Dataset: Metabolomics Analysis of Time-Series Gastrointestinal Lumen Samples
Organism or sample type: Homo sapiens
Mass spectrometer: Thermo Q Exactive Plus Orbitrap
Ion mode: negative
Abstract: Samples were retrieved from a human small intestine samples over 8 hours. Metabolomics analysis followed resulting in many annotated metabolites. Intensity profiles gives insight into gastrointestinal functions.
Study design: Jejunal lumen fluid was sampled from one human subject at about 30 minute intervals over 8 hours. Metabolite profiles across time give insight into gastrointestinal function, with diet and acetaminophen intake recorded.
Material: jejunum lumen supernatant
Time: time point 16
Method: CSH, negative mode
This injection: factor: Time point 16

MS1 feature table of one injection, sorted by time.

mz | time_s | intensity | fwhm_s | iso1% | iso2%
633.507 | 248 | 1.0e5 | 2 | - | -
336.908 | 248 | 1.5e5 | 3 | - | -
234.920 | 249 | 3.1e5 | 81 | - | -
292.945 | 249 | 1.5e5 | 4 | - | -
141.000 | 249 | 7.2e5 | 8 | - | -
142.019 | 249 | 3.8e5 | 34 | - | -
213.019 | 250 | 1.4e5 | 10 | - | -
239.058 | 250 | 1.0e5 | 3 | - | -
859.532 | 250 | 2.2e5 | 3 | 47 | -
394.261 | 250 | 1.5e5 | 5 | - | -
798.525 | 250 | 1.3e5 | 2 | - | -
287.910 | 250 | 1.0e5 | 6 | - | -
557.456 | 251 | 1.2e5 | 1 | - | -
215.080 | 251 | 8.8e4 | 4 | - | -
868.462 | 252 | 1.8e5 | 4 | 66 | -
213.133 | 252 | 1.4e5 | 18 | - | -
115.919 | 252 | 9.6e4 | 5 | - | -
142.977 | 252 | 9.9e4 | 2 | - | -
767.530 | 253 | 3.1e5 | 4 | 60 | -
336.909 | 253 | 1.4e5 | 4 | - | -
284.989 | 253 | 1.0e5 | 11 | - | -
828.561 | 253 | 6.8e5 | 3 | 47 | -
515.409 | 253 | 2.4e5 | 3 | 46 | -
867.961 | 253 | 2.3e5 | 2 | - | -
297.996 | 253 | 1.5e5 | 7 | - | -
142.039 | 253 | 9.9e4 | 3 | - | -
446.222 | 254 | 1.0e5 | 8 | - | -
411.302 | 255 | 6.1e5 | 3 | 33 | 34
435.346 | 255 | 1.6e5 | 3 | - | -
373.009 | 255 | 1.2e5 | 6 | - | -
156.979 | 255 | 1.1e5 | 3 | - | -
201.024 | 255 | 1.0e5 | 9 | - | -
637.467 | 255 | 7.3e5 | 3 | 52 | 8
135.034 | 255 | 2.3e5 | 6 | - | -
623.451 | 255 | 1.7e5 | 3 | - | -
300.911 | 255 | 1.0e5 | 5 | - | -
822.539 | 255 | 3.1e5 | 2 | 47 | -
796.432 | 255 | 2.2e5 | 4 | 87 | -
421.331 | 255 | 2.1e5 | 3 | - | -
212.134 | 256 | 7.8e5 | 3 | - | -
